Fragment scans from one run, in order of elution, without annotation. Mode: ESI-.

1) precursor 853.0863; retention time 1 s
60.9233	25
83.9483	7
213.0130	16
454.6857	9
804.0557	9
853.0902	100

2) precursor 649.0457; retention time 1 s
82.0535	1
104.8600	1
157.9242	1
213.0147	3
215.1473	14
347.0171	2
367.0230	2
387.0258	2
435.0233	18
439.9605	1
580.0540	2
599.0471	1
629.0410	3
649.0463	100

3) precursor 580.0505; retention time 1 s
89.8972	1
218.9455	2
347.0299	1
367.0362	9
408.9524	1
491.0458	1
511.0452	1
519.9290	1
521.6956	1
559.0342	2
560.0417	3
580.0503	100

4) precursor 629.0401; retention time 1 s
60.9249	3
106.9928	1
172.7986	1
215.0127	19
501.0145	1
609.0318	3
609.1339	2
629.0397	100

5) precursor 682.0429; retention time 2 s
60.9222	9
92.9948	5
143.0108	18
213.0143	39
229.0092	5
230.0456	3
239.0096	4
453.0340	100
486.2829	4
487.7816	4
650.0519	9
682.0417	49

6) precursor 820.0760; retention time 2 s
60.9198	23
60.9228	19
90.0201	13
219.2339	16
286.9261	14
416.9453	13
691.6225	14
820.0741	100

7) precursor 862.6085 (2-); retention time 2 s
60.9239	100
142.0634	43
151.0538	36
192.5448	39
200.1103	37
213.0139	61
260.2771	38
301.7097	81
308.8297	39
702.5969	67

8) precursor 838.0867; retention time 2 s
60.9235	70
702.5896	32
702.7061	24
838.0826	100

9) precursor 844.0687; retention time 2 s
60.9201	100
174.1149	40
301.7176	36
702.6196	51
844.0673	43

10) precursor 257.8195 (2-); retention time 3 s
219.8455	47
221.8425	100

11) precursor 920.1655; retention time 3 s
239.1656	70
429.9622	93
479.3570	87
702.0488	90
702.2311	94
880.3517	81
920.1621	100

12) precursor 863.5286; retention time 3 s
76.9869	24
204.8308	28
213.0136	43
218.9070	100
272.9695	25
675.0045	30

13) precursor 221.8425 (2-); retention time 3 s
161.8944	1
162.8386	4
176.8363	1
184.8763	1
186.8734	1
202.8871	1
203.8313	2
203.8753	1
204.8833	1
218.1295	1
219.8449	1
221.8426	100

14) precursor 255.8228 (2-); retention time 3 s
219.8455	100

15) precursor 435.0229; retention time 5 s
152.9949	1
216.9988	3
306.9984	1
327.0069	2
347.0122	2
395.0126	1
415.0212	2
435.0232	100

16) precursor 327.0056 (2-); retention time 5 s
53.6192	1
59.0209	1
60.1357	1
60.5679	3
68.2266	1
146.1754	1
155.7558	2
199.8506	2
200.8525	2
219.0517	7
286.9932	10
306.9997	24
327.0054	100
339.2373	2

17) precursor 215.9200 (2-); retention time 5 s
125.8725	100
126.8805	7
157.8626	29
170.8705	4

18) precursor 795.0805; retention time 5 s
161.0293	21
213.0146	24
219.0443	49
219.0684	55
464.0734	23
795.0818	100

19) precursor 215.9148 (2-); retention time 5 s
125.8725	100
126.8807	7
157.8626	29
170.8709	4
219.0548	3

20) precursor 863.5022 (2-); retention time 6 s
60.5684	64
189.0871	28
190.2286	27
213.0156	55
219.0484	100
241.1961	32
387.0218	33
435.0165	30
497.6295	38

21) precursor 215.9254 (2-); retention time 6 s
125.8725	100
126.8805	9
157.8626	35
170.8705	5
218.9849	3

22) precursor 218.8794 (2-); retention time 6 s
60.7884	15
61.9872	19
127.8697	18
128.8704	16
129.8665	33
160.8419	30
172.8832	18
174.9894	49
175.0372	17
178.9934	18
198.9826	21
201.8352	40
202.8868	18
215.5713	100

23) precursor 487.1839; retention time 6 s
58.9970	9
73.0398	79
74.9727	8
85.0395	13
93.0848	10
177.9782	10
215.2191	72
215.2455	64
259.1065	100
381.2931	10
487.1836	72

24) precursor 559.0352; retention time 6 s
83.9384	1
110.0140	1
215.2224	20
301.7101	3
406.8213	1
471.0271	2
476.0503	2
539.0301	2
559.0355	100

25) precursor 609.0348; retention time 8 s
108.0078	2
180.0828	2
209.8396	2
215.7515	26
461.0007	3
609.0324	100

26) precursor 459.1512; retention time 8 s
61.0321	4
160.8412	4
219.0762	11
219.1010	7
245.0908	100
245.1187	5
333.2912	4
416.3257	4
459.1542	18

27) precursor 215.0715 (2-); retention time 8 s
125.8725	100
126.8800	7
157.8625	34
166.9926	3
182.8597	11
194.9873	5
215.0694	3
219.0952	4

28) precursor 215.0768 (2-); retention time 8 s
125.8724	100
126.8802	7
157.8625	32
170.8706	4
182.8591	11
194.9875	5
219.0722	3

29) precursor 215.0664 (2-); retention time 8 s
122.8933	4
125.8725	100
126.8800	6
157.8626	31
159.0424	3
166.9922	4
170.8705	4
182.8586	9
194.9880	7
219.0797	5

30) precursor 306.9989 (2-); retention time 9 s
50.3858	2
52.6708	2
62.4567	2
88.5812	2
89.9554	2
105.4040	2
116.6180	2
142.8979	2
214.9278	3
219.2928	8
240.9896	2
266.9863	3
286.9923	27
306.9994	100

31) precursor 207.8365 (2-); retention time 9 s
125.8725	53
127.8695	100
157.8627	15
159.8596	28
162.8387	44
163.8465	41
163.9861	3
207.8388	7

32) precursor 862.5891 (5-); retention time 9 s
1386.3367	76
1564.6068	73
2020.3798	71
3610.7688	100

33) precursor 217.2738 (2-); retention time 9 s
61.9872	5
125.8723	5
127.8695	100
128.8769	8
145.0265	7
156.8940	4
159.8596	26
170.8876	3
172.8670	4
172.9927	15
181.8971	6
219.0201	6

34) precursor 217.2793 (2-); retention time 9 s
61.9873	4
125.8724	6
126.8728	4
127.8695	100
128.8771	7
145.0259	6
159.8596	29
172.8676	4
172.9924	10
181.8972	6
219.0127	6

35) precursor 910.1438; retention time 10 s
73.0931	17
219.0220	100
400.9564	24
888.3349	22

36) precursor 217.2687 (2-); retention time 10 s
61.9872	4
125.8722	4
126.8728	4
127.8695	100
128.8774	9
145.0260	7
156.8941	4
159.8596	28
170.8865	3
172.8674	4
172.9927	12
181.8969	6
219.0017	4

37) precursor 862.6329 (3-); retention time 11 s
272.7761	36
301.7048	100
357.0716	38
701.9037	80
973.7533	56

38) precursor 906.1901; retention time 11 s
123.9437	85
271.8994	100
315.0815	82
498.4987	89

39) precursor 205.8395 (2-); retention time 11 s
125.8725	100
157.8625	28
160.8416	29
161.8494	26
205.8407	4

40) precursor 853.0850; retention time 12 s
88.9306	7
88.9977	6
213.0139	16
215.1566	100
301.7134	9
727.2715	8
853.0889	74

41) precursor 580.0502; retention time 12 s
60.9243	1
114.8727	1
122.8645	1
367.0352	9
491.0470	2
511.0470	1
540.0335	1
559.0347	2
560.0447	2
580.0499	100

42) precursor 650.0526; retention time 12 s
68.8819	2
213.0148	22
214.7669	2
218.9488	11
367.0242	3
387.0241	3
435.0244	12
436.0274	6
453.0360	3
650.0510	100

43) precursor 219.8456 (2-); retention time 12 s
129.8666	4
160.8416	3
161.8571	1
184.8762	1
201.8344	3
201.8801	1
202.8872	2
215.0078	1
215.0335	2
219.8455	100

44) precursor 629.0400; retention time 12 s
60.9249	4
64.8980	1
70.9005	1
180.1419	1
187.0975	1
191.0555	1
215.0007	7
215.0272	12
301.7107	2
347.0131	1
400.9794	1
459.2318	1
609.0355	1
629.0393	100

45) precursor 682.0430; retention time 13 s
60.9172	4
60.9212	9
143.0110	25
160.9627	3
189.1001	3
213.0145	38
229.0088	5
239.0110	7
248.7411	3
291.8774	3
453.0330	100
488.8232	3
650.0470	8
682.0447	49

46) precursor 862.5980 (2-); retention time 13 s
60.9240	100
191.0736	36
213.0154	82
259.9478	40
301.6562	86
386.0542	48
505.1334	44
685.4357	42
701.4915	43
701.6110	65
705.8752	40

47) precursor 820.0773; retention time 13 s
60.9211	11
60.9242	27
121.9831	11
170.0224	15
249.7754	13
278.1545	13
734.3505	15
753.4496	14
820.0764	100

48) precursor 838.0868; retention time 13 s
60.9214	31
60.9244	47
67.8897	22
67.9864	23
126.0144	24
701.7142	39
838.0851	100

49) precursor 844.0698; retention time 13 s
60.9186	100
60.9218	62
110.3148	47
111.1540	41
137.3743	45
701.7391	51

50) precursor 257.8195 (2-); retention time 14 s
219.8455	47
221.8425	100

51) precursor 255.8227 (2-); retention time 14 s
219.8455	100

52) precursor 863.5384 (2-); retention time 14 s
60.5735	35
80.8850	20
107.4280	22
161.5249	21
167.6071	23
202.6418	21
218.8939	100
303.2708	23
827.8426	24

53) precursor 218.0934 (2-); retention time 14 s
127.8695	100
128.8780	6
159.8596	30
172.8684	4
181.8975	6

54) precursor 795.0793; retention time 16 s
106.1352	9
215.9201	100
237.9937	8
366.8698	10
528.0143	9
759.9427	10
795.0826	48

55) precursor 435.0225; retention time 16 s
60.9220	1
60.9252	1
93.9807	1
152.9951	1
165.8780	1
327.0046	3
347.0123	3
367.0168	1
395.0087	1
415.0202	2
435.0233	100

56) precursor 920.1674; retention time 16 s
89.0355	19
216.9886	100
217.0145	66
245.9587	17
382.6745	19
583.6749	23
920.1567	26

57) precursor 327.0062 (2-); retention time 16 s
60.6348	3
63.3808	2
114.8673	1
132.6495	2
166.2823	2
178.9943	2
217.3365	5
217.3630	5
260.0394	2
277.0078	2
286.9915	9
301.6608	2
307.0005	23
327.0056	100

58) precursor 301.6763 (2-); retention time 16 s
60.6339	44
60.6883	22
68.0999	24
79.8545	24
115.5526	21
217.3251	53
217.3515	99
221.8434	61
223.8432	39
262.8836	35
263.8896	100
265.8873	69

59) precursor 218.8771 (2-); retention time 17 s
127.8693	44
128.8693	34
129.8665	85
160.8417	88
161.8559	35
170.9870	41
174.9891	85
184.8764	36
198.9825	53
201.8342	68
201.8800	38
202.8868	47
215.5564	88
215.5832	100

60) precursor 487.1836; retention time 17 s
61.8911	8
73.0397	61
131.1252	7
215.2305	100
216.7515	7
259.1063	86
301.7040	14
386.9800	7
388.0743	7
487.1829	46

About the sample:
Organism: Danio rerio
Acquired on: Thermo Q Exactive HF-X Orbitrap
Preparation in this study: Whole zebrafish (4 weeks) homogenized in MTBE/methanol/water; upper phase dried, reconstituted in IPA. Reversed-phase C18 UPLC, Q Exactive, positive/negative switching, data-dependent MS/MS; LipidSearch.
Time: 4 weeks
Method: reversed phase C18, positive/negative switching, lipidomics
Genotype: tango2 mutant
Material: muscle
Run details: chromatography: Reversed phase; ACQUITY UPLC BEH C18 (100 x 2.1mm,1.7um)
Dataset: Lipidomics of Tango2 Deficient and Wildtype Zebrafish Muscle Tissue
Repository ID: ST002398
